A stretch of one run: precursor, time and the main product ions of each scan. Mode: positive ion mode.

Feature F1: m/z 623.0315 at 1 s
125.993;4.6  204.974;3.8
269.939;4.6  287.946;5.0
289.941;7.5  290.930;3.7
291.938;3.9  311.943;3.6
329.956;4.0  331.953;14.0
351.961;8.6  352.943;3.5
353.956;4.0  373.963;5.4
393.967;20.7  395.971;4.6
413.976;15.6  415.972;12.9
455.986;17.7  457.985;6.2
475.994;21.7  477.989;37.6
478.977;4.7  540.005;100.0
541.009;13.9  558.016;32.1
559.018;4.6  623.032;99.4

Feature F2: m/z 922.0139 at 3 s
677.994;2.2  790.000;3.1
922.019;100.0

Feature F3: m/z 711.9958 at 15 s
106.949;6.9  122.921;9.1
134.017;5.2  149.994;10.0
150.009;9.1  158.963;22.7
165.983;11.4  169.987;39.0
174.932;12.1  180.000;10.2
185.962;6.8  216.924;6.9
226.950;100.0  232.905;6.8
233.971;5.1  237.972;13.1
242.924;66.2  244.923;8.1
255.970;6.8  258.900;5.4
294.929;8.0  300.003;4.8
305.957;65.6  306.956;5.9
310.905;6.5  323.945;5.1
362.929;20.8  368.861;4.6
373.942;11.2  374.916;4.8
378.895;11.0  430.915;15.1
433.947;7.2  441.933;7.8
446.873;6.6  498.898;7.0

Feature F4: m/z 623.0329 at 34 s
168.004;4.1  247.936;5.2
269.935;3.7  287.943;5.5
289.944;6.8  290.928;3.8
291.936;5.5  309.952;3.7
311.948;5.0  329.960;5.8
331.953;11.5  349.945;3.3
351.960;9.4  352.946;3.5
353.954;3.8  373.962;7.2
391.963;3.4  393.971;20.7
395.967;3.3  413.976;14.6
415.970;12.6  455.988;19.9
457.977;5.1  475.995;26.9
477.988;35.9  478.996;5.0
496.006;3.5  540.006;100.0
541.005;14.7  558.017;39.7
559.021;8.4  623.030;83.5

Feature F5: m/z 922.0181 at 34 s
302.038;5.1  311.048;4.5
318.929;4.7  348.844;4.9
370.880;4.5  441.094;4.9
590.057;4.7  643.983;5.6
850.074;4.7  922.017;100.0

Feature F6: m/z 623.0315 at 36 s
125.992;4.6  245.937;4.5
247.929;4.0  248.983;5.6
269.936;3.6  274.936;4.2
287.944;6.9  289.941;8.0
290.922;3.8  291.935;6.2
331.949;18.0  333.943;4.1
349.969;4.6  351.953;10.0
353.956;5.3  373.963;6.8
391.981;5.3  393.970;23.8
395.960;5.2  411.982;3.7
413.974;20.6  415.971;16.1
416.958;4.8  455.988;20.9
457.983;7.9  475.994;25.3
477.992;39.3  478.976;5.6
493.994;3.5  540.006;100.0
541.011;9.5  558.018;36.9
559.016;3.6  623.033;99.9

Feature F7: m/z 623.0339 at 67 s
125.992;6.2  204.973;3.8
269.937;3.6  274.930;3.0
287.946;4.8  289.943;7.9
290.929;6.0  291.937;4.0
309.952;3.0  329.954;3.6
331.952;12.0  333.950;4.3
349.959;3.2  351.958;10.9
353.958;4.1  373.956;5.6
391.981;3.5  393.969;24.2
395.963;4.1  413.978;15.0
415.970;14.4  455.986;22.2
457.986;5.2  475.992;26.4
477.989;42.5  478.985;5.3
493.999;3.0  540.006;100.0
541.009;13.5  558.016;30.4
559.019;4.4  623.033;86.1

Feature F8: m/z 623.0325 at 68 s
125.990;4.0  247.932;3.1
269.939;3.7  287.943;4.7
289.942;7.3  290.931;4.9
291.942;4.1  309.955;3.2
329.958;5.1  331.952;12.0
333.953;3.9  351.960;11.3
352.946;3.5  353.957;5.2
373.962;3.8  393.968;22.0
395.964;5.3  411.975;3.2
413.976;12.9  415.973;15.7
416.963;4.0  455.989;20.5
457.983;6.0  475.992;22.5
477.989;38.1  478.988;5.4
540.006;100.0  541.010;10.6
558.017;32.5  559.028;4.3
623.031;92.0

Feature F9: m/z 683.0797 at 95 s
290.026;4.6  344.050;4.3
540.004;10.4  622.030;100.0
622.965;6.5  623.037;15.2

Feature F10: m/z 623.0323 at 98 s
125.991;4.9  204.974;3.7
247.936;4.8  274.928;3.4
287.948;4.5  289.940;6.3
290.929;3.8  291.941;4.8
309.950;4.5  311.948;5.0
329.958;5.8  331.953;11.6
333.947;3.2  351.961;8.3
352.942;4.0  353.957;5.3
373.965;4.8  391.977;3.1
393.971;24.5  395.965;5.9
411.981;3.2  413.978;15.7
415.973;14.7  455.988;22.7
457.983;8.9  475.993;22.6
477.000;3.3  477.904;3.6
477.989;38.3  478.986;4.0
540.007;100.0  541.009;10.8
558.018;39.7  559.019;4.8
623.031;86.8

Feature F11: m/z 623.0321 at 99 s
125.991;3.5  245.939;3.7
269.937;3.5  287.944;4.5
289.941;8.3  290.923;4.0
291.939;3.6  309.951;3.9
311.949;4.2  329.960;3.9
331.951;12.5  333.947;5.2
349.965;4.4  351.961;8.0
353.951;4.0  354.945;3.3
391.978;3.4  393.970;21.7
395.962;5.9  413.978;15.5
414.966;3.3  415.972;13.5
455.985;19.5  457.982;8.9
475.992;23.0  477.989;40.3
478.990;6.4  540.005;100.0
541.009;13.2  558.018;35.6
559.021;4.5  623.030;87.7

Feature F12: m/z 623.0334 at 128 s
125.992;4.1  204.972;3.1
245.938;3.2  269.935;3.9
287.943;4.1  289.943;7.0
290.926;4.7  291.930;4.5
292.920;3.2  309.952;3.4
311.947;3.2  329.960;4.1
331.955;13.5  333.950;3.1
351.959;8.6  352.948;4.7
353.956;7.2  373.963;5.7
393.969;23.9  395.965;4.3
413.977;15.3  415.969;13.6
455.988;19.2  457.980;6.6
475.992;22.6  476.993;3.8
477.989;38.3  478.984;3.7
539.846;3.0  540.005;100.0
541.009;9.9  558.019;32.0
559.009;3.8  602.020;2.9
623.033;80.8

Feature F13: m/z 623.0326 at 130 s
125.991;4.6  204.973;3.4
269.936;3.9  287.948;4.1
289.943;6.7  290.929;4.9
291.938;4.8  329.960;4.3
331.951;12.1  333.949;3.8
349.964;5.2  351.958;8.5
352.947;3.9  353.952;6.7
373.964;4.4  391.973;3.4
393.969;22.0  395.967;3.4
413.976;14.2  415.972;14.4
416.968;3.8  455.989;19.3
457.985;7.1  475.994;20.7
477.990;43.1  478.976;4.6
540.006;100.0  541.012;12.0
558.019;30.9  559.021;4.0
623.032;92.8

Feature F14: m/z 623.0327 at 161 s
125.994;5.5  267.940;3.4
269.937;3.5  289.940;5.6
291.940;5.7  331.952;11.0
333.944;3.7  351.956;8.3
352.943;4.2  373.963;4.5
393.969;18.2  395.970;6.2
413.975;13.8  415.972;12.7
455.988;17.4  457.981;6.7
475.992;22.1  477.989;36.3
478.988;4.7  540.006;100.0
541.005;10.0  558.016;27.8
559.023;5.1  623.032;96.2

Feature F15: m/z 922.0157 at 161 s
189.075;2.0  226.020;3.5
279.089;4.0  301.072;100.0
302.074;11.4  303.039;2.7
303.067;6.6  305.182;2.4
319.087;2.7  342.041;2.2
789.971;3.3  922.013;83.9

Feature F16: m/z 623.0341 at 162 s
125.991;3.0  204.971;3.8
248.985;3.5  267.942;3.5
269.936;4.3  287.947;6.2
289.944;6.6  290.920;4.1
291.938;4.4  309.954;3.9
311.941;3.6  329.954;3.8
331.952;13.0  333.951;3.2
349.961;3.7  351.956;8.5
353.949;5.3  373.967;5.2
393.971;22.8  395.966;5.6
411.976;3.0  413.976;15.1
415.974;15.8  455.985;22.5
457.975;7.0  475.995;22.8
477.000;3.1  477.989;39.5
478.988;4.9  540.006;100.0
541.007;13.5  558.018;34.0
559.020;4.7  602.024;3.2
623.034;90.0

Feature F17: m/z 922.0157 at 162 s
188.026;2.1  226.019;2.0
301.072;67.9  302.076;11.2
303.061;4.1  323.051;2.4
447.123;2.1  448.157;2.0
622.020;2.2  789.979;4.4
922.012;100.0

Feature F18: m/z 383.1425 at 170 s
108.045;10.5  110.060;7.6
130.052;6.2  136.040;100.0
137.047;11.3  138.054;25.9
140.068;9.0  150.058;13.6
154.042;5.6  166.050;36.6
167.043;7.6  168.070;8.8
180.067;6.0  196.060;50.0
198.068;5.2  199.092;6.1
200.070;5.8  203.080;5.9
211.111;6.9  213.075;6.7
214.073;15.3  215.083;7.3
216.072;5.7  217.093;8.1
231.073;6.2  273.078;10.3
291.096;12.6  301.085;23.7
303.085;5.1  319.095;14.3
320.097;5.5  321.111;8.1
351.095;17.8  351.122;18.6
352.111;6.0  355.128;4.9

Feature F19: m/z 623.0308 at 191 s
125.990;3.4  269.935;4.3
274.930;3.6  287.947;6.7
289.947;5.7  290.931;6.0
291.937;4.9  309.948;4.4
311.943;3.6  329.955;3.8
331.953;13.2  333.951;4.6
351.960;9.1  352.949;3.9
353.958;5.0  373.967;6.1
391.980;3.3  393.969;21.3
395.968;5.6  413.975;15.4
415.972;15.5  455.989;21.1
457.983;4.7  475.994;23.7
477.988;39.8  478.972;5.0
540.006;100.0  541.013;13.4
558.016;36.0  559.013;3.9
623.032;86.1

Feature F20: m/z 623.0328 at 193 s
125.990;3.6  204.972;3.8
245.936;3.5  269.936;4.7
287.948;4.9  289.942;6.8
290.924;4.2  291.942;4.1
309.951;3.2  311.947;3.1
329.959;4.4  331.955;12.7
333.951;3.2  349.966;4.3
351.964;8.9  352.946;3.8
353.957;5.5  354.939;3.5
373.963;5.5  393.970;24.7
411.983;3.5  413.979;16.6
415.974;13.5  455.987;19.8
457.986;6.3  475.993;26.8
477.988;35.8  478.988;4.6
540.006;100.0  541.012;12.7
558.015;32.6  559.010;3.4
623.032;92.8

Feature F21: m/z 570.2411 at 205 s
126.022;2.1  163.157;2.7
176.116;2.1  185.087;2.4
199.991;2.2  211.110;2.6
214.091;2.1  215.135;2.3
217.997;3.6  240.033;2.1
267.107;3.2  335.074;3.9
368.969;2.4  392.217;3.3
397.046;2.1  426.126;2.2
475.221;2.2  482.177;2.4
516.201;3.3  532.183;2.2
534.218;9.0  535.232;2.6
536.242;3.0  552.213;7.4
553.228;4.2  568.240;2.1
570.239;100.0

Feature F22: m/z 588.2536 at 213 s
118.072;4.2  131.093;5.8
185.134;5.0  199.107;4.8
250.933;4.9  281.230;6.0
506.202;8.2  516.126;7.0
516.181;5.3  516.217;4.0
517.213;4.0  521.193;4.1
532.174;27.2  533.175;11.1
534.121;4.2  534.175;8.3
534.221;7.0  535.253;5.1
550.186;17.3  551.210;6.9
552.223;13.9  553.186;4.9
553.236;8.8  554.220;7.3
554.278;8.2  568.199;7.9
570.236;100.0  570.752;6.9
571.178;7.7  571.250;35.8
572.177;4.2  572.239;10.4
574.222;4.3  574.270;4.8
586.231;6.7  588.253;62.9

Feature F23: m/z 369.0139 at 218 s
100.971;54.9  129.101;38.7
138.985;39.4  224.937;38.7
232.917;41.9  250.941;100.0
268.967;43.3  270.966;41.6
290.939;49.0  300.116;43.0
301.951;39.8  308.993;41.9
320.106;39.8  339.175;50.3
339.216;73.6  357.074;54.6

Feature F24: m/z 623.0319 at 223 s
125.992;4.0  287.950;3.6
289.939;9.2  290.928;5.1
291.940;3.7  329.953;3.9
331.953;13.3  333.946;4.7
351.956;4.9  352.940;3.8
353.957;5.6  391.979;3.7
393.970;21.0  395.968;5.1
413.977;14.0  415.969;15.6
416.959;3.7  455.986;14.9
457.982;6.8  475.993;25.6
477.987;35.8  540.006;100.0
541.009;13.2  558.020;30.2
559.018;3.7  623.031;94.0

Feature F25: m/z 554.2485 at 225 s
120.096;5.0  129.098;5.4
148.005;31.5  148.060;4.5
159.120;5.6  188.110;5.0
199.109;7.4  282.186;4.4
293.137;4.3  306.130;4.3
342.174;6.1  347.208;5.8
350.118;4.5  360.179;4.2
365.242;7.3  381.239;5.6
424.198;4.6  427.222;4.5
437.142;4.3  488.148;5.0
500.210;11.1  500.244;14.0
501.220;6.1  501.269;4.4
516.182;5.6  516.238;6.7
518.223;19.7  519.242;4.8
522.297;5.0  534.232;9.5
535.241;5.7  536.234;18.8
537.239;11.6  538.231;4.6
552.235;11.4  554.248;100.0

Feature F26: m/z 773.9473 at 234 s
462.266;6.2  480.276;100.0
481.279;30.1  482.278;8.7
498.287;12.7  499.290;3.9
516.297;5.4

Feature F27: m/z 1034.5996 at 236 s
462.266;5.7  480.276;100.0
481.280;32.0  482.278;9.6
498.286;14.6  499.290;4.6
516.297;8.0  517.301;2.5

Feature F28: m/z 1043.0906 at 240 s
462.258;2.8  480.276;100.0
481.282;30.9  482.283;8.7
483.286;3.0  498.288;35.1
499.294;12.7  500.281;3.6
516.298;26.3  517.297;9.8
518.292;3.0  520.271;4.8
538.280;71.8  539.283;21.2
540.282;7.3  1031.600;3.8

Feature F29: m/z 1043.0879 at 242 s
462.253;2.6  480.276;100.0
481.282;32.8  482.276;13.0
483.273;2.1  498.288;32.6
499.289;10.2  500.292;3.8
516.208;2.0  516.298;28.4
517.299;9.6  518.297;3.2
520.266;4.9  538.157;3.4
538.282;77.8  539.283;21.8
540.288;7.2  1031.595;3.7

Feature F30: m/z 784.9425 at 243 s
255.211;3.4  337.251;3.0
462.264;8.2  463.263;3.2
480.275;100.0  481.280;28.5
482.285;11.3  498.287;8.5
499.299;3.3  502.212;3.4
502.258;13.6  503.264;3.0
516.298;3.4  520.270;23.4
521.276;8.3  522.278;2.6
538.281;73.3  539.281;21.4
540.278;9.2  541.291;2.9

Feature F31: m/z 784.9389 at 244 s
201.166;2.5  337.251;3.9
462.264;8.4  463.272;3.8
480.275;100.0  481.279;31.5
482.286;8.0  498.284;11.7
499.303;4.3  502.258;10.9
503.254;2.4  516.302;5.8
520.146;2.1  520.268;25.7
521.277;8.1  522.266;2.8
538.280;83.1  539.286;22.1
540.219;2.0  540.281;7.4

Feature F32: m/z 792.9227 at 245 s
126.020;4.1  189.169;2.7
201.163;3.1  224.061;3.7
337.252;4.2  462.262;11.0
463.279;3.6  480.276;100.0
481.199;3.8  481.277;24.3
482.276;12.2  483.283;2.9
498.286;7.1  499.291;3.2
516.297;2.4  518.234;4.0
520.267;2.2  538.257;4.4
538.288;6.4  554.245;2.2

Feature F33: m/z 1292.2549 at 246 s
462.266;10.7  463.264;3.5
464.222;2.9  464.279;13.2
465.288;6.2  466.273;2.7
478.265;2.8  480.276;100.0
481.152;2.5  481.279;28.8
482.283;19.7  483.284;5.3
498.288;62.3  499.292;17.2
500.298;15.0  501.296;4.5
502.299;2.5  504.316;7.7
505.307;2.9  514.290;3.1
516.299;69.4  517.302;18.8
518.262;3.4  518.305;6.1
520.266;5.2  521.263;2.4
538.270;8.2  997.587;4.0
999.605;2.7  1013.593;9.3
1014.591;5.4  1015.607;6.0
1016.598;3.6  1031.591;8.4
1032.602;7.5  1033.607;4.0

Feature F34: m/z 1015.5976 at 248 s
339.266;2.5  462.263;4.9
464.281;100.0  465.285;29.3
466.284;9.4  478.262;2.1
480.276;44.0  481.279;12.9
482.288;14.6  483.295;4.3
498.288;4.5  500.297;2.9
504.272;2.0  516.302;2.0
522.285;4.5  523.288;2.2

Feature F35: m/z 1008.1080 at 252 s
464.280;100.0  465.286;34.6
466.285;15.0  467.282;5.8
468.285;3.6  480.276;19.6
481.280;6.1  482.292;48.5
483.296;13.7  484.293;6.1
485.297;2.1  498.289;7.6
499.284;2.2  500.303;17.9
501.305;6.1  504.281;3.3
516.301;5.3  522.285;25.9
523.288;7.5  524.287;2.4
999.605;8.0  1000.607;4.3
1001.615;2.3

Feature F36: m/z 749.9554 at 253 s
339.266;3.4  464.281;100.0
465.285;29.8  466.283;8.6
482.292;11.8  483.296;3.7
500.304;2.0

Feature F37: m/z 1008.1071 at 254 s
464.280;100.0  465.285;33.9
466.283;16.5  467.283;5.8
468.289;3.4  480.277;19.5
481.278;5.7  482.292;48.8
483.296;14.6  484.294;6.4
486.271;2.0  498.284;7.2
499.286;2.1  500.301;17.5
501.306;5.6  504.275;4.0
516.296;4.8  522.286;30.9
523.286;9.1  524.282;2.3
999.604;8.1  1000.608;5.5
1001.609;3.1

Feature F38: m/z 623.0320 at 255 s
125.992;4.0  287.945;3.5
289.943;8.0  290.927;4.3
291.936;4.0  309.953;3.5
311.949;3.9  331.952;12.9
351.958;8.9  353.951;4.3
373.963;4.1  393.969;23.4
395.965;4.4  413.974;13.9
415.971;12.5  455.987;19.1
457.981;6.1  475.993;21.4
477.988;40.5  478.985;5.8
540.006;99.0  541.008;11.6
558.017;34.0  559.017;4.3
623.032;100.0

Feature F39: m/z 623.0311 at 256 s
125.991;3.9  204.976;3.5
269.937;5.6  274.928;3.7
287.947;5.0  289.941;6.5
290.925;4.1  291.935;4.2
329.958;4.4  331.953;11.3
333.943;3.8  351.960;8.2
353.954;5.0  373.966;4.7
393.970;24.8  395.963;4.4
411.979;3.5  413.974;15.8
415.970;15.0  416.960;3.5
455.988;20.0  457.983;8.3
475.992;25.6  477.989;39.2
478.992;5.6  540.006;100.0
541.012;12.2  558.016;34.9
559.016;4.6  623.032;99.9

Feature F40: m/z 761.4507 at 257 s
148.000;3.0  201.163;2.4
208.062;2.2  339.264;3.1
464.281;100.0  465.285;32.8
466.282;9.4  467.277;2.7
480.275;9.5  481.281;3.7
482.291;15.3  483.293;6.2
486.261;23.5  487.265;6.2
500.296;2.3  504.274;23.9
505.280;10.2  506.277;2.0
522.285;56.6  523.288;19.4
524.289;5.3

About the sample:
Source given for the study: animalia
Mass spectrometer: maXis
Preparation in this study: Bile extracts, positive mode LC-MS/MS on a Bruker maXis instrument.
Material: bile
Method: positive mode LC-MS/MS, maXis
Dataset: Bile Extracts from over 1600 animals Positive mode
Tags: Bile Acids, Animals, Bile Salts
